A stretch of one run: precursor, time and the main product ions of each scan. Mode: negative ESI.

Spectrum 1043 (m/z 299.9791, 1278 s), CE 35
strong (>30%): 284.0877 282.1183 281.3333 255.8096 254.0724
medium (5-30%): 283.0884 238.2032 234.1778 231.8929 212.0352 207.2001 195.1666 155.0703

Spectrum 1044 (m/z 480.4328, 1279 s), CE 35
strong (>30%): 470.9068 461.7370 452.9992
medium (5-30%): 462.5493 444.2230 435.8152 434.9648 406.0178 281.1811 234.9140

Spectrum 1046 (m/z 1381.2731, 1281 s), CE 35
strong (>30%): 1366.2900

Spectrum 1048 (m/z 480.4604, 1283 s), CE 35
strong (>30%): 461.8771 433.9885
medium (5-30%): 470.9643 463.2011 457.4292 448.7077 443.8172 435.7795 434.9346 432.9270 418.7473 387.6709 267.9847

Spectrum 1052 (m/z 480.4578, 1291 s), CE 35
strong (>30%): 476.5218 462.8886 457.0778 446.6663 437.0515 434.8946 397.1120 386.0538

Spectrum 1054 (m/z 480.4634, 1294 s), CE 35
strong (>30%): 462.8394 433.8535
medium (5-30%): 471.3249 466.3940 461.6586 457.8170 436.7073 362.9755 348.2020 339.1235 182.7885

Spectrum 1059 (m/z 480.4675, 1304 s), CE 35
strong (>30%): 461.8442 434.1886 411.8999
medium (5-30%): 471.0053 466.6609 462.8496 458.1016 450.3388 444.1792 416.8596 406.7639

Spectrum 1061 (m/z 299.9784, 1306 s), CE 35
strong (>30%): 254.0448
medium (5-30%): 284.1018 282.0949 253.2850 235.9174 211.7820 207.7794 194.2142 184.0805
weak (<5%): 280.0209 116.0366

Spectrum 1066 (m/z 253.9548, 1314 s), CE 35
strong (>30%): 235.7678 208.0473
medium (5-30%): 226.1257 225.2566 209.8195 209.1164 206.9486 165.1691 161.8147
weak (<5%): 180.0795

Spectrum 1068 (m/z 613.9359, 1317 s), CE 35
strong (>30%): 567.5054 565.7545 547.2142 522.7708 502.2041
medium (5-30%): 595.7888

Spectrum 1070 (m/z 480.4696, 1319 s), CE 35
strong (>30%): 436.7329 435.8725 435.2247 406.9750 405.7926 334.7804 334.0578 330.7320
medium (5-30%): 434.2286

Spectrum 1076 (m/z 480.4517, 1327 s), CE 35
strong (>30%): 433.9029 417.8159 181.1117
medium (5-30%): 462.8536 462.2022 390.0986 346.9620

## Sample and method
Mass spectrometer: LTQ-FT (Thermo Fisher Scientific)
This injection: blank or medium control
Data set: LC-MS analysis of parsley
Repository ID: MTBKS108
